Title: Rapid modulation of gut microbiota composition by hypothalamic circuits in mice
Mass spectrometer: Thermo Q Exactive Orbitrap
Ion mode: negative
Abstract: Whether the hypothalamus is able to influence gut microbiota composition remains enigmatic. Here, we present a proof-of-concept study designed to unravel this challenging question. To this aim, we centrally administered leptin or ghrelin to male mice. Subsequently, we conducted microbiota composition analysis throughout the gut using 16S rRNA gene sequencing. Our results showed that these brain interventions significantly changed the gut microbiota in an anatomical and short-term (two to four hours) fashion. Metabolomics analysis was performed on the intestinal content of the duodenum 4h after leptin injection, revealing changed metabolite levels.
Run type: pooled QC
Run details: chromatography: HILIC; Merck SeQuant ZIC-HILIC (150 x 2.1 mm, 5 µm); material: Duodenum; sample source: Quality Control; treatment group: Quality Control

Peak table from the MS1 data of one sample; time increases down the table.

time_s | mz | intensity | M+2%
454 | 145.0154 | 7.4e5 | -
454 | 325.1074 | 6.0e5 | -
454 | 225.0078 | 6.0e5 | -
454 | 134.0188 | 5.3e5 | -
454 | 135.9721 | 3.7e5 | -
454 | 187.0386 | 3.6e5 | -
454 | 277.0653 | 3.1e5 | -
454 | 169.0516 | 2.9e5 | -
454 | 182.9829 | 2.6e5 | -
454 | 154.9997 | 2.5e5 | -
454 | 214.0574 | 2.4e5 | -
454 | 83.0256 | 2.2e5 | -
454 | 147.0309 | 1.7e5 | -
454 | 130.9312 | 1.4e5 | -
454 | 189.0358 | 1.1e5 | -
454 | 338.9722 | 1.1e5 | -
454 | 360.1957 | 1.0e5 | -
454 | 91.0151 | 8.8e4 | -
454 | 254.0293 | 8.5e4 | -
454 | 139.0047 | 8.1e4 | -
454 | 72.9932 | 8.0e4 | -
454 | 82.9465 | 7.8e4 | -
454 | 215.0333 | 7.6e4 | -
454 | 138.0321 | 7.5e4 | -
454 | 93.0100 | 7.3e4 | -
454 | 84.0096 | 6.7e4 | -
454 | 129.0318 | 6.1e4 | -
454 | 142.9828 | 6.1e4 | -
454 | 118.9053 | 5.9e4 | -
454 | 322.9570 | 5.7e4 | -
454 | 185.0231 | 5.6e4 | -
454 | 182.0466 | 5.1e4 | -
454 | 499.2538 | 3.9e4 | -
454 | 141.0318 | 3.0e4 | -
457 | 71.0139 | 4.4e5 | -
457 | 228.9823 | 1.6e5 | -
457 | 96.0099 | 1.2e5 | -
457 | 137.0368 | 8.4e4 | -
457 | 133.0103 | 8.0e4 | -
457 | 155.8752 | 7.9e4 | -
457 | 131.0726 | 7.7e4 | -
457 | 263.0404 | 6.7e4 | -
457 | 159.0673 | 6.6e4 | -
457 | 94.0053 | 6.6e4 | -
457 | 161.0103 | 5.5e4 | -
457 | 157.8729 | 5.2e4 | -
457 | 136.0528 | 4.8e4 | -
457 | 153.0316 | 4.8e4 | -
457 | 156.0062 | 4.6e4 | -
457 | 79.9565 | 3.7e4 | -
461 | 136.8643 | 4.2e5 | -
461 | 498.2887 | 3.8e5 | -
461 | 305.0125 | 3.6e5 | -
461 | 413.2770 | 1.4e5 | -
461 | 181.0376 | 1.2e5 | -
461 | 250.0025 | 8.2e4 | -
461 | 232.9319 | 6.8e4 | -
461 | 187.0984 | 6.4e4 | -
461 | 73.9707 | 4.3e4 | -
461 | 766.5414 | 4.1e4 | -
461 | 743.5427 | 3.5e4 | -
464 | 660.3426 | 5.0e5 | -
464 | 126.0209 | 6.7e4 | -
464 | 287.0077 | 4.3e4 | -
467 | 367.0521 | 4.2e5 | -
467 | 690.3183 | 2.4e5 | -
467 | 239.0775 | 1.8e5 | -
467 | 73.0296 | 1.7e5 | -
467 | 276.0358 | 1.6e5 | -
467 | 597.3031 | 1.2e5 | -
467 | 127.0050 | 8.2e4 | -
467 | 138.8613 | 6.6e4 | -
467 | 88.0045 | 6.1e4 | -
467 | 196.0553 | 5.8e4 | -
470 | 175.0362 | 7.0e5 | -
470 | 175.0133 | 6.8e5 | -
470 | 243.0622 | 6.6e5 | -
470 | 302.9678 | 5.7e5 | -
470 | 174.0177 | 5.1e5 | -
470 | 87.0094 | 4.5e5 | -
470 | 304.9648 | 4.3e5 | -
470 | 184.9588 | 2.3e5 | -
470 | 113.0257 | 1.7e5 | -
470 | 336.9291 | 1.5e5 | -
470 | 338.9261 | 1.2e5 | -
470 | 116.0083 | 1.1e5 | -
470 | 279.0357 | 7.9e4 | -
470 | 166.0157 | 6.9e4 | -
470 | 91.0206 | 6.0e4 | -
470 | 90.9848 | 6.0e4 | -
470 | 133.0519 | 4.4e4 | -
473 | 571.2892 | 6.2e5 | -
473 | 71.0139 | 6.0e5 | -
473 | 204.1246 | 5.3e5 | -
473 | 227.1406 | 3.5e5 | -
473 | 91.0276 | 2.6e5 | -
473 | 182.9979 | 1.9e5 | -
473 | 321.0462 | 1.6e5 | -
473 | 127.0162 | 9.5e4 | -
473 | 150.0363 | 8.6e4 | -
